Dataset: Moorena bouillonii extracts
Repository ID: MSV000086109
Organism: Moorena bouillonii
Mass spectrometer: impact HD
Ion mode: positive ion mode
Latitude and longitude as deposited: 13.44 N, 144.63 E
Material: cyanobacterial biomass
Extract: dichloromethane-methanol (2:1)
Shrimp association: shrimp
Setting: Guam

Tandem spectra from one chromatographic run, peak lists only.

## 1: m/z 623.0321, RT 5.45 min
289.9318 = 57; 331.9444 = 103; 351.9519 = 84; 393.9642 = 201; 413.9715 = 128; 415.9665 = 114; 455.9829 = 160; 475.9892 = 203; 477.9854 = 326; 535.2676 = 76; 540.0043 = 887; 541.0066 = 100; 558.0153 = 292; 623.0317 = 999

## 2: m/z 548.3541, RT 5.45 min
109.0729 = 61; 173.1117 = 29; 268.2149 = 118; 306.1932 = 197; 307.1996 = 27; 380.3832 = 29; 406.2511 = 663; 407.2546 = 166; 506.3056 = 758; 507.3086 = 228; 508.3124 = 35; 510.0787 = 35; 545.4460 = 34; 548.3533 = 999

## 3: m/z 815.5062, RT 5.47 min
224.1474 = 86; 225.1507 = 21; 377.2346 = 19; 433.2144 = 64; 447.2257 = 14; 461.2501 = 31; 560.3178 = 18; 575.3171 = 84; 576.3245 = 34; 702.4266 = 25; 812.4618 = 19; 813.5262 = 37; 813.6608 = 22; 815.5067 = 999

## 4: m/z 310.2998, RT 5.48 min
72.0106 = 432; 100.0465 = 52; 114.0640 = 193; 128.0811 = 159; 142.0987 = 154; 156.1157 = 107; 170.1329 = 80; 184.1496 = 52; 198.1661 = 35; 212.1825 = 30; 226.2001 = 33; 254.2328 = 35; 268.2490 = 25; 310.2994 = 999

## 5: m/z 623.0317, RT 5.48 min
289.9309 = 46; 310.3002 = 59; 331.9433 = 78; 351.9500 = 65; 393.9641 = 149; 413.9705 = 105; 415.9677 = 107; 455.9830 = 145; 475.9901 = 167; 477.9853 = 301; 540.0038 = 814; 541.0045 = 94; 558.0154 = 252; 623.0317 = 999

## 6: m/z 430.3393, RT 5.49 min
83.0530 = 87; 100.0828 = 125; 169.0342 = 107; 245.2088 = 72; 280.2509 = 160; 312.2796 = 69; 360.2261 = 113; 362.3333 = 802; 363.3374 = 191; 394.3614 = 251; 396.2056 = 999; 397.2090 = 185; 398.2016 = 177; 398.3105 = 89

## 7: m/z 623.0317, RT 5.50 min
289.9308 = 69; 331.9439 = 124; 351.9514 = 79; 393.9640 = 211; 413.9720 = 148; 415.9659 = 129; 455.9832 = 191; 457.9789 = 63; 475.9901 = 203; 477.9852 = 364; 540.0035 = 906; 541.0057 = 103; 558.0155 = 294; 623.0312 = 999

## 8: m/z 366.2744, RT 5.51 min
111.9945 = 20; 113.0009 = 15; 126.0110 = 31; 138.0121 = 21; 152.0300 = 80; 153.0378 = 200; 154.0419 = 30; 166.0461 = 43; 306.2136 = 74; 307.2165 = 20; 348.2627 = 999; 349.2659 = 216; 350.2639 = 63; 366.2742 = 113

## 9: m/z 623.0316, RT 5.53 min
289.9316 = 57; 331.9436 = 115; 351.9517 = 82; 393.9635 = 200; 413.9709 = 132; 415.9675 = 121; 455.9836 = 176; 457.9794 = 47; 475.9897 = 191; 477.9857 = 353; 540.0038 = 852; 541.0069 = 89; 558.0146 = 302; 623.0319 = 999

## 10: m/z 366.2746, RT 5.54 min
111.9939 = 34; 113.0018 = 20; 126.0119 = 18; 138.0125 = 31; 152.0300 = 81; 153.0381 = 204; 154.0413 = 23; 166.0473 = 56; 306.2148 = 99; 307.2175 = 14; 348.2631 = 999; 349.2666 = 241; 350.2630 = 51; 366.2737 = 125

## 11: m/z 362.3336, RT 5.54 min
83.0530 = 42; 95.0560 = 52; 105.0411 = 999; 106.0444 = 85; 109.0715 = 37; 114.0639 = 46; 122.0702 = 155; 152.0304 = 39; 153.0377 = 108; 256.2493 = 55; 306.2136 = 38; 348.2622 = 497; 360.3184 = 227; 362.3324 = 175

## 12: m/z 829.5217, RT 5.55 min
224.1491 = 62; 333.1565 = 15; 447.2308 = 44; 448.2363 = 11; 475.2652 = 39; 476.2645 = 9; 574.3344 = 22; 589.3340 = 88; 590.3392 = 31; 716.4368 = 35; 717.4372 = 17; 826.6973 = 9; 827.5305 = 11; 829.5226 = 999

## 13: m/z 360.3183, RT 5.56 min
79.0226 = 23; 83.0538 = 22; 95.0551 = 37; 97.0712 = 16; 103.0252 = 29; 105.0412 = 999; 106.0446 = 101; 109.0728 = 25; 119.0584 = 16; 122.0704 = 176; 123.0899 = 15; 256.2505 = 61; 263.2231 = 17; 360.3177 = 263

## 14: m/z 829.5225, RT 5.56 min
224.1483 = 59; 333.1568 = 20; 377.2353 = 14; 447.2304 = 47; 448.2323 = 11; 475.2625 = 46; 476.2642 = 9; 574.3348 = 14; 589.3344 = 92; 590.3356 = 27; 716.4343 = 31; 717.4370 = 15; 827.5110 = 9; 829.5222 = 999

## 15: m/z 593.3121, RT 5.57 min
117.0424 = 56; 163.9979 = 70; 224.1480 = 152; 533.2534 = 261; 534.2565 = 89; 549.2468 = 104; 550.2534 = 114; 551.2642 = 524; 552.2652 = 205; 553.2692 = 48; 575.2989 = 76; 590.5643 = 67; 591.2946 = 162; 593.3122 = 999

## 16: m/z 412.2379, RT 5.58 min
95.0544 = 13; 105.0413 = 126; 109.0734 = 18; 122.0695 = 25; 126.0115 = 28; 169.0345 = 74; 170.0410 = 23; 182.0430 = 72; 238.1107 = 12; 318.2164 = 20; 376.2593 = 999; 377.2620 = 216; 378.2595 = 69; 412.2379 = 134

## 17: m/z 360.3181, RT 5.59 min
79.0212 = 21; 81.0382 = 16; 83.0537 = 17; 85.0699 = 11; 95.0557 = 34; 97.0711 = 11; 103.0261 = 35; 105.0411 = 999; 106.0449 = 86; 109.0738 = 23; 122.0701 = 145; 123.0735 = 17; 256.2493 = 42; 360.3171 = 242

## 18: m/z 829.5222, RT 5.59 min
224.1479 = 52; 225.1491 = 8; 333.1601 = 22; 377.2320 = 9; 447.2304 = 48; 448.2334 = 13; 475.2644 = 45; 476.2656 = 12; 574.3376 = 17; 589.3354 = 91; 590.3370 = 33; 716.4356 = 31; 717.4409 = 15; 829.5225 = 999

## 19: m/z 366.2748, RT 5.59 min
111.9952 = 29; 126.0110 = 16; 138.0126 = 25; 152.0298 = 84; 153.0380 = 212; 154.0432 = 28; 166.0470 = 62; 180.0637 = 16; 306.2143 = 87; 307.2189 = 22; 348.2631 = 999; 349.2667 = 189; 350.2664 = 46; 366.2737 = 129

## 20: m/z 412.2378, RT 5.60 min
105.0412 = 104; 109.0729 = 18; 122.0701 = 22; 126.0113 = 28; 168.0260 = 23; 169.0349 = 55; 170.0417 = 22; 182.0442 = 65; 190.1041 = 17; 318.2151 = 22; 376.2593 = 999; 377.2632 = 253; 378.2615 = 59; 412.2359 = 128

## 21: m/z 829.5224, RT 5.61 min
224.1480 = 66; 225.1500 = 14; 333.1585 = 21; 377.2345 = 13; 447.2301 = 56; 448.2356 = 12; 475.2620 = 45; 476.2669 = 11; 574.3359 = 19; 589.3337 = 111; 590.3392 = 33; 716.4377 = 39; 717.4377 = 15; 829.5220 = 999

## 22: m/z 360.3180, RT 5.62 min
79.0224 = 11; 83.0539 = 15; 95.0554 = 43; 103.0254 = 31; 105.0412 = 999; 106.0451 = 98; 109.0724 = 16; 122.0702 = 198; 123.0732 = 12; 256.2482 = 63; 257.2509 = 11; 282.2664 = 10; 360.3165 = 287

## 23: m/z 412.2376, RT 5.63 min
105.0411 = 124; 109.0722 = 20; 121.0749 = 17; 122.0707 = 32; 126.0114 = 30; 168.0268 = 22; 169.0348 = 67; 170.0428 = 29; 182.0442 = 56; 318.2170 = 22; 376.2589 = 999; 377.2618 = 252; 378.2577 = 58; 412.2378 = 127

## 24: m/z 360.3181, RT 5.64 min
79.0211 = 14; 81.0377 = 23; 83.0533 = 20; 95.0554 = 42; 103.0264 = 24; 105.0412 = 999; 106.0450 = 81; 109.0736 = 17; 122.0698 = 156; 123.0741 = 19; 133.0753 = 18; 256.2501 = 56; 280.2520 = 14; 360.3185 = 239

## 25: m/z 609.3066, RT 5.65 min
523.2650 = 68; 537.3220 = 40; 547.2684 = 254; 548.2723 = 114; 549.2498 = 90; 550.2534 = 51; 563.3009 = 71; 565.3151 = 93; 567.2569 = 86; 581.3096 = 52; 591.2949 = 248; 592.2994 = 91; 607.2905 = 999; 609.3055 = 495

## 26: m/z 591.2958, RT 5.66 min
224.1481 = 42; 476.2161 = 200; 477.2227 = 79; 521.2524 = 57; 531.2333 = 43; 533.2512 = 199; 534.2536 = 71; 549.2478 = 644; 550.2505 = 285; 551.2612 = 415; 552.2630 = 90; 575.3018 = 206; 576.3026 = 63; 591.2958 = 999

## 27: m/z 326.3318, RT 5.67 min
88.0442 = 25; 102.0614 = 16; 109.0729 = 8; 116.0783 = 7; 144.1134 = 6; 158.1324 = 17; 172.1495 = 16; 186.1678 = 6; 256.2497 = 461; 257.2531 = 69; 258.2561 = 5; 284.2854 = 6; 324.3169 = 8; 326.3316 = 999

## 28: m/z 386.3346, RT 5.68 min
95.0550 = 62; 97.0712 = 26; 105.0414 = 999; 106.0454 = 95; 109.0726 = 47; 122.0700 = 181; 135.0920 = 38; 148.0525 = 63; 163.1262 = 40; 177.1445 = 44; 189.1446 = 25; 204.1189 = 41; 304.2527 = 94; 386.3345 = 971

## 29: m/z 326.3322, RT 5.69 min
88.0449 = 36; 102.0623 = 34; 116.0802 = 14; 144.1154 = 9; 158.1323 = 18; 172.1485 = 8; 186.1658 = 8; 200.1815 = 8; 256.2495 = 473; 257.2539 = 76; 258.2549 = 9; 284.2823 = 7; 324.3175 = 7; 326.3318 = 999

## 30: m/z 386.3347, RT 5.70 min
83.0529 = 21; 95.0555 = 50; 103.0256 = 22; 105.0414 = 928; 106.0450 = 81; 122.0702 = 176; 123.0899 = 31; 135.0926 = 22; 148.0521 = 31; 163.1260 = 30; 204.1192 = 27; 304.2527 = 103; 305.2573 = 26; 386.3350 = 999

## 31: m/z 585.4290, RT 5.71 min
109.0740 = 443; 119.0591 = 869; 133.0767 = 737; 135.0923 = 423; 145.0771 = 999; 147.0937 = 485; 157.0792 = 515; 159.0949 = 726; 169.0788 = 418; 173.1128 = 539; 175.1288 = 573; 183.0960 = 411; 197.1149 = 430; 211.1302 = 516

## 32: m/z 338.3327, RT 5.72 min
83.0535 = 10; 88.0448 = 26; 102.0624 = 34; 116.0798 = 15; 256.2497 = 999; 257.2530 = 174; 258.2563 = 15; 338.3323 = 196

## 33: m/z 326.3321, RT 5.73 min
88.0447 = 25; 102.0624 = 23; 116.0797 = 12; 130.0976 = 8; 144.1149 = 13; 158.1311 = 18; 172.1481 = 8; 186.1662 = 6; 256.2496 = 472; 257.2539 = 71; 258.2550 = 9; 284.2799 = 9; 324.3154 = 7; 326.3318 = 999

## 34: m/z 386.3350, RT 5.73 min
105.0416 = 673; 106.0446 = 64; 109.0728 = 25; 122.0706 = 157; 123.0904 = 20; 135.0913 = 22; 148.0529 = 33; 149.1088 = 22; 163.1255 = 23; 177.1441 = 36; 259.2277 = 30; 304.2538 = 125; 305.2583 = 25; 386.3344 = 999

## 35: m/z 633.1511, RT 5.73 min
116.0257 = 32; 163.9985 = 36; 223.0466 = 83; 225.0435 = 58; 284.9973 = 52; 286.9966 = 50; 299.0504 = 57; 301.0475 = 51; 355.0615 = 91; 356.0623 = 69; 357.0603 = 163; 358.0609 = 52; 361.0187 = 47; 633.1493 = 999

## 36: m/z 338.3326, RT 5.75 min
88.0449 = 30; 102.0623 = 30; 116.0801 = 14; 256.2497 = 999; 257.2532 = 170; 258.2564 = 17; 338.3327 = 184

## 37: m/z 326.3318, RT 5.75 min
71.0521 = 7; 88.0445 = 23; 102.0625 = 23; 116.0795 = 9; 130.0968 = 5; 144.1154 = 12; 158.1319 = 19; 172.1492 = 10; 186.1677 = 7; 256.2498 = 437; 257.2533 = 71; 258.2559 = 6; 284.2821 = 10; 326.3318 = 999

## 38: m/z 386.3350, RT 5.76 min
95.0562 = 23; 105.0413 = 535; 106.0450 = 47; 109.0728 = 24; 121.0746 = 24; 122.0702 = 106; 149.1089 = 18; 163.1270 = 32; 177.1439 = 28; 189.1450 = 22; 225.0270 = 18; 304.2530 = 137; 305.2546 = 29; 386.3349 = 999

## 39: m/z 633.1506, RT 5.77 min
223.0482 = 88; 225.0451 = 62; 284.9984 = 41; 286.9963 = 42; 299.0511 = 50; 300.0501 = 49; 301.0494 = 62; 355.0616 = 78; 356.0618 = 70; 357.0587 = 153; 358.0607 = 63; 361.0186 = 43; 373.0922 = 34; 633.1498 = 999

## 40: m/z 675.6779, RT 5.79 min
256.2501 = 166; 257.2527 = 27; 338.3325 = 999; 339.3359 = 241; 340.3390 = 30; 673.3014 = 28

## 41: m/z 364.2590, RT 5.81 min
111.9935 = 22; 113.0009 = 19; 126.0114 = 61; 127.0185 = 9; 138.0133 = 10; 168.0265 = 34; 169.0345 = 112; 170.0411 = 16; 182.0430 = 64; 210.0771 = 15; 224.0936 = 16; 306.2132 = 46; 307.2156 = 11; 364.2587 = 999

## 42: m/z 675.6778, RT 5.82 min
256.2499 = 162; 257.2525 = 26; 338.3326 = 999; 339.3358 = 254; 340.3394 = 27; 537.2271 = 17; 581.2135 = 14; 613.2723 = 11; 641.2753 = 12; 673.3013 = 123

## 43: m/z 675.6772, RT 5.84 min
256.2498 = 171; 257.2536 = 29; 338.3325 = 999; 339.3357 = 261; 340.3396 = 32; 537.2239 = 23; 555.2352 = 16; 581.2151 = 24; 613.2766 = 16; 631.2520 = 18; 641.2756 = 18; 673.3004 = 229

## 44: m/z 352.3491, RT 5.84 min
71.0514 = 80; 88.0812 = 139; 97.0710 = 41; 156.1159 = 174; 170.1330 = 163; 184.1494 = 107; 198.1665 = 103; 212.1817 = 73; 226.1995 = 47; 268.2504 = 262; 269.2529 = 48; 282.2669 = 45; 350.3325 = 87; 352.3485 = 999

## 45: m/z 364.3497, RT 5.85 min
83.0535 = 124; 97.0714 = 103; 100.0463 = 66; 111.0893 = 63; 114.0643 = 66; 126.0116 = 112; 135.0918 = 72; 149.1099 = 66; 169.0342 = 176; 182.0433 = 96; 247.2271 = 66; 282.2672 = 169; 306.2151 = 101; 364.3493 = 999

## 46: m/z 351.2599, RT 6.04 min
105.0414 = 55; 107.0575 = 37; 119.0584 = 50; 121.0747 = 43; 131.0612 = 44; 133.0759 = 45; 145.0777 = 71; 147.0936 = 39; 157.0788 = 44; 159.0951 = 35; 161.0742 = 65; 171.0956 = 38; 270.2661 = 999; 271.2695 = 186

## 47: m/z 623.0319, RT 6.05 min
289.9323 = 46; 331.9440 = 88; 351.9517 = 68; 393.9637 = 178; 413.9717 = 108; 415.9670 = 111; 455.9831 = 161; 457.9779 = 47; 475.9897 = 186; 477.9848 = 292; 540.0038 = 780; 541.0064 = 96; 558.0150 = 264; 623.0309 = 999

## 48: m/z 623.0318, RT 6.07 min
289.9314 = 44; 331.9444 = 81; 351.9505 = 59; 393.9644 = 160; 413.9713 = 96; 415.9663 = 115; 455.9832 = 152; 457.9780 = 48; 475.9899 = 176; 477.9849 = 306; 540.0035 = 821; 541.0060 = 87; 558.0154 = 260; 623.0311 = 999

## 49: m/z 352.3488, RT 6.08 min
88.0448 = 18; 102.0624 = 28; 199.9468 = 16; 270.2660 = 999; 271.2699 = 188; 272.2733 = 19; 352.3482 = 249

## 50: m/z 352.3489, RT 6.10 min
88.0446 = 24; 102.0619 = 25; 116.0791 = 11; 199.9475 = 12; 270.2661 = 999; 271.2698 = 172; 272.2735 = 19; 352.3488 = 197

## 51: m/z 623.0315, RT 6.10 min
289.9320 = 39; 331.9439 = 97; 351.9521 = 72; 393.9637 = 190; 413.9709 = 116; 415.9671 = 115; 455.9829 = 167; 457.9808 = 51; 475.9898 = 171; 477.9866 = 291; 540.0043 = 816; 541.0063 = 92; 558.0157 = 284; 623.0319 = 999

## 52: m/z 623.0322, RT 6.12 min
289.9319 = 54; 331.9449 = 94; 351.9514 = 69; 393.9646 = 185; 413.9726 = 128; 415.9662 = 130; 455.9831 = 168; 457.9777 = 56; 475.9908 = 172; 477.9860 = 325; 540.0045 = 875; 541.0068 = 88; 558.0151 = 290; 623.0316 = 999

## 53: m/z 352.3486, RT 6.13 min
88.0455 = 25; 102.0625 = 19; 199.9468 = 11; 270.2662 = 999; 271.2701 = 175; 272.2744 = 19; 350.3336 = 16; 352.3490 = 199

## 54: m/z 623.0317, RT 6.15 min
289.9312 = 55; 331.9451 = 97; 351.9514 = 72; 393.9639 = 193; 413.9710 = 121; 415.9662 = 103; 455.9829 = 147; 457.9806 = 51; 475.9889 = 173; 477.9858 = 308; 540.0043 = 857; 541.0056 = 84; 558.0152 = 259; 623.0317 = 999

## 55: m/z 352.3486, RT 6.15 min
88.0452 = 20; 102.0620 = 19; 116.0789 = 11; 270.2661 = 999; 271.2693 = 171; 272.2732 = 20; 350.3360 = 10; 352.3488 = 218

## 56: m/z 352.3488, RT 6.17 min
88.0451 = 25; 102.0627 = 26; 116.0790 = 14; 270.2661 = 999; 271.2686 = 168; 272.2708 = 11; 350.3328 = 13; 352.3483 = 195

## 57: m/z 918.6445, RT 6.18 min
224.1483 = 127; 409.2491 = 49; 491.2976 = 26; 523.3214 = 95; 524.3250 = 35; 643.2360 = 24; 650.4246 = 67; 651.4255 = 26; 731.4839 = 48; 763.5131 = 42; 764.5165 = 26; 886.6145 = 38; 914.7108 = 32; 918.6430 = 999

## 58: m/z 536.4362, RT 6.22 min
105.0413 = 562; 119.0587 = 692; 121.0750 = 585; 133.0758 = 508; 145.0775 = 648; 157.0787 = 678; 159.0948 = 581; 171.0958 = 626; 175.1275 = 480; 177.1438 = 471; 185.1125 = 493; 197.1141 = 491; 444.3703 = 999; 445.3745 = 476

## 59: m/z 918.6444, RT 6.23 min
224.1492 = 464; 225.1523 = 60; 409.2506 = 54; 523.3210 = 75; 625.2198 = 80; 635.2897 = 58; 643.2322 = 133; 650.4183 = 88; 914.7134 = 161; 915.5863 = 62; 915.7117 = 104; 916.5743 = 58; 916.7183 = 76; 918.6422 = 999

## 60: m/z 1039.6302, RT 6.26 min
210.1320 = 19; 224.1483 = 194; 225.1515 = 32; 262.1281 = 27; 376.2021 = 16; 503.3067 = 24; 616.3940 = 60; 617.3983 = 21; 635.3259 = 75; 636.3268 = 26; 1003.6582 = 47; 1004.6579 = 26; 1005.6457 = 22; 1039.6320 = 999

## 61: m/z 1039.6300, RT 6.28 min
210.1323 = 13; 224.1481 = 175; 225.1514 = 33; 262.1286 = 26; 376.2036 = 19; 503.3039 = 31; 616.3937 = 59; 617.3975 = 16; 635.3251 = 73; 636.3293 = 27; 1003.6540 = 44; 1004.6533 = 30; 1005.6611 = 23; 1039.6292 = 999

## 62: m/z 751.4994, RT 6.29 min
105.0412 = 15; 224.1460 = 18; 311.2479 = 47; 312.2529 = 20; 495.2904 = 671; 496.2945 = 186; 497.2937 = 35; 747.6911 = 22; 748.5967 = 13; 748.6954 = 65; 749.5150 = 18; 749.5618 = 18; 749.6642 = 41; 751.4988 = 999

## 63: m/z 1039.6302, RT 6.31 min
224.1481 = 178; 225.1510 = 32; 262.1265 = 38; 376.2036 = 29; 503.3044 = 31; 613.2737 = 15; 616.3928 = 71; 617.3938 = 22; 635.3224 = 59; 636.3257 = 28; 1003.6556 = 49; 1004.6589 = 30; 1005.6516 = 24; 1039.6299 = 999

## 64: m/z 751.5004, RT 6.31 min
84.9977 = 15; 224.1470 = 23; 237.2059 = 15; 311.2475 = 46; 312.2505 = 20; 495.2894 = 653; 496.2916 = 194; 497.2920 = 39; 748.6914 = 57; 749.4736 = 13; 749.5197 = 16; 749.5846 = 14; 749.6957 = 35; 751.4986 = 999

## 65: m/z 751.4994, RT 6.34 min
224.1489 = 37; 311.2458 = 53; 312.2542 = 24; 495.2896 = 674; 496.2947 = 158; 497.2975 = 39; 629.5525 = 28; 747.6831 = 28; 748.6063 = 33; 748.6924 = 99; 749.4833 = 24; 749.6653 = 53; 749.6946 = 69; 751.4988 = 999

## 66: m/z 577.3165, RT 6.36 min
435.2480 = 23; 447.2133 = 22; 461.2285 = 15; 507.2733 = 58; 508.2755 = 22; 517.2576 = 15; 533.2521 = 28; 534.2585 = 33; 535.2684 = 602; 536.2723 = 232; 537.2753 = 41; 549.3204 = 26; 575.3010 = 27; 577.3162 = 999

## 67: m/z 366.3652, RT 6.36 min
88.0447 = 20; 102.0626 = 21; 116.0800 = 11; 199.9469 = 33; 284.2824 = 999; 285.2862 = 178; 286.2886 = 18; 366.3646 = 252

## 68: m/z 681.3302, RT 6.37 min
465.2261 = 132; 480.2485 = 143; 503.2398 = 205; 563.3013 = 509; 564.3019 = 210; 565.2426 = 126; 589.2789 = 147; 607.2890 = 637; 608.2939 = 304; 621.3055 = 143; 622.3137 = 218; 649.3026 = 999; 650.3060 = 419; 681.3284 = 761

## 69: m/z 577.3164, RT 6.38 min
435.2495 = 33; 447.2132 = 29; 461.2293 = 17; 462.2355 = 12; 506.2284 = 16; 507.2729 = 78; 508.2760 = 29; 517.2570 = 14; 534.2596 = 26; 535.2684 = 691; 536.2715 = 261; 537.2745 = 48; 549.3203 = 28; 577.3162 = 999

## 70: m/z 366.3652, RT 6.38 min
88.0449 = 17; 102.0627 = 21; 199.9473 = 14; 284.2825 = 999; 285.2861 = 177; 286.2888 = 19; 366.3648 = 248

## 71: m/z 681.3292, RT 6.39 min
480.2472 = 209; 503.2418 = 223; 563.2991 = 519; 564.3008 = 194; 565.2399 = 136; 589.2784 = 171; 607.2894 = 699; 608.2947 = 289; 621.3037 = 133; 622.3115 = 244; 649.3020 = 999; 650.3079 = 435; 651.3067 = 139; 681.3289 = 679

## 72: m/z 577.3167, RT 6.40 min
435.2495 = 34; 447.2141 = 30; 461.2294 = 19; 462.2358 = 12; 506.2292 = 17; 507.2732 = 83; 508.2765 = 32; 517.2574 = 16; 534.2603 = 26; 535.2689 = 729; 536.2717 = 271; 537.2747 = 52; 549.3217 = 30; 577.3166 = 999

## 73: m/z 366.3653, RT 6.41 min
88.0447 = 21; 102.0624 = 22; 284.2827 = 999; 285.2862 = 179; 286.2888 = 18; 366.3651 = 242

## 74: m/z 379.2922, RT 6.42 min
109.0725 = 50; 155.0630 = 38; 171.0961 = 47; 183.0962 = 64; 211.1319 = 49; 213.1098 = 40; 214.1173 = 54; 224.1411 = 75; 241.1442 = 50; 253.1443 = 198; 267.1605 = 94; 268.1686 = 999; 269.1725 = 226; 379.2913 = 354

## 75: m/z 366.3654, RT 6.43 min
88.0448 = 21; 102.0624 = 24; 116.0800 = 10; 284.2827 = 999; 285.2863 = 176; 286.2899 = 19; 366.3650 = 230

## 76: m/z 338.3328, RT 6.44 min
69.0370 = 163; 83.0529 = 226; 95.0548 = 188; 97.0360 = 191; 97.0713 = 296; 109.0733 = 143; 111.0881 = 193; 121.0748 = 271; 125.0707 = 219; 128.0804 = 187; 135.0923 = 280; 149.1096 = 202; 256.2495 = 999; 338.3339 = 411

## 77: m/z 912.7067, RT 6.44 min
224.1482 = 65; 225.1532 = 14; 262.1277 = 61; 376.2013 = 28; 503.3072 = 32; 504.3125 = 14; 616.3909 = 62; 617.3992 = 28; 672.5232 = 22; 799.6167 = 15; 909.5498 = 10; 909.5943 = 12; 910.6070 = 21; 912.7060 = 999

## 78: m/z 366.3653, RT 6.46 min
88.0445 = 19; 102.0625 = 22; 116.0799 = 11; 284.2827 = 999; 285.2863 = 182; 286.2891 = 19; 366.3651 = 231

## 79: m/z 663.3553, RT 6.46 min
310.2263 = 30; 535.2680 = 250; 536.2713 = 108; 537.2696 = 22; 575.2997 = 105; 576.3022 = 49; 577.3160 = 640; 578.3198 = 277; 579.3217 = 53; 621.3060 = 99; 622.3114 = 55; 660.4999 = 21; 661.4833 = 29; 663.3552 = 999

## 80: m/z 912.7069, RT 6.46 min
224.1479 = 74; 262.1273 = 53; 366.1810 = 15; 376.2027 = 35; 479.2658 = 15; 503.3074 = 35; 504.3078 = 16; 577.3188 = 13; 616.3906 = 62; 617.3983 = 20; 672.5163 = 20; 799.6249 = 23; 910.6190 = 20; 912.7056 = 999

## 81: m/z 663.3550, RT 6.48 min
533.2514 = 24; 534.2599 = 26; 535.2679 = 345; 536.2728 = 115; 537.2722 = 18; 575.2988 = 102; 576.3055 = 56; 577.3157 = 677; 578.3193 = 290; 579.3217 = 52; 621.3074 = 110; 622.3121 = 51; 661.4879 = 19; 663.3547 = 999

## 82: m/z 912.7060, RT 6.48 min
224.1483 = 72; 262.1299 = 54; 366.1803 = 21; 376.2043 = 34; 479.2719 = 16; 503.3045 = 33; 504.3105 = 16; 577.3165 = 21; 616.3923 = 54; 617.3973 = 26; 672.5201 = 21; 799.6301 = 15; 910.6153 = 29; 912.7057 = 999

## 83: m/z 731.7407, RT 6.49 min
284.2821 = 141; 285.2849 = 30; 366.3651 = 999; 367.3674 = 267; 368.3719 = 29; 635.3255 = 26; 643.5671 = 29; 711.2199 = 24; 713.2183 = 23; 728.6533 = 55; 728.7234 = 49; 729.5828 = 21; 729.6603 = 55; 729.7307 = 21

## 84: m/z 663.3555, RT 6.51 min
533.2541 = 25; 534.2590 = 22; 535.2694 = 273; 536.2724 = 99; 575.3005 = 131; 576.3049 = 54; 577.3160 = 602; 578.3212 = 264; 579.3218 = 55; 603.2925 = 15; 621.3076 = 103; 622.3111 = 40; 661.4871 = 17; 663.3545 = 999

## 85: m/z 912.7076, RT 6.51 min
224.1480 = 57; 262.1270 = 64; 366.1806 = 13; 376.2034 = 28; 503.3066 = 42; 504.3105 = 13; 558.4455 = 17; 616.3932 = 70; 617.3976 = 18; 672.5184 = 35; 799.6180 = 14; 909.5820 = 10; 910.6193 = 19; 912.7059 = 999

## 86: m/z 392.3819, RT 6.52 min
79.0216 = 58; 107.0573 = 65; 109.0723 = 112; 111.0879 = 70; 121.0743 = 77; 134.0722 = 71; 135.0925 = 105; 149.1095 = 62; 275.2586 = 60; 310.2990 = 131; 311.3029 = 55; 390.3065 = 56; 390.3649 = 115; 392.3819 = 999

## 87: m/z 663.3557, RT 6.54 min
517.2547 = 20; 533.2527 = 30; 534.2623 = 27; 535.2683 = 337; 536.2719 = 122; 575.3011 = 141; 576.3045 = 77; 577.3169 = 627; 578.3193 = 270; 579.3250 = 58; 621.3067 = 121; 622.3101 = 56; 628.3570 = 33; 663.3549 = 999

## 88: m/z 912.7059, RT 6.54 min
224.1477 = 66; 262.1270 = 48; 263.1292 = 14; 366.1812 = 14; 376.2041 = 33; 479.2667 = 11; 503.3044 = 29; 616.3948 = 73; 617.3979 = 18; 632.3880 = 13; 672.5201 = 22; 799.6210 = 22; 910.6094 = 21; 912.7051 = 999

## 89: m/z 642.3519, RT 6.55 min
237.0638 = 166; 284.9983 = 80; 299.0500 = 94; 355.0622 = 200; 356.0599 = 69; 532.2982 = 119; 533.3024 = 56; 560.3309 = 85; 606.3752 = 999; 607.3763 = 373; 608.3739 = 416; 609.3791 = 88; 640.4459 = 100; 642.3521 = 491

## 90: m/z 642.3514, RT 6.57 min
237.0638 = 256; 284.9972 = 119; 299.0505 = 179; 355.0607 = 354; 356.0634 = 135; 359.0204 = 87; 532.2975 = 126; 560.3306 = 108; 606.3731 = 999; 607.3763 = 384; 608.3721 = 383; 609.3758 = 129; 640.4446 = 163; 642.3513 = 543

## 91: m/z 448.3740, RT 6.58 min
105.0413 = 70; 108.0160 = 526; 110.0318 = 276; 126.0284 = 82; 136.0142 = 633; 136.0504 = 74; 138.0301 = 999; 139.0346 = 69; 154.0270 = 94; 332.3218 = 60; 360.3201 = 102; 362.3340 = 160; 388.3140 = 98; 406.3220 = 68
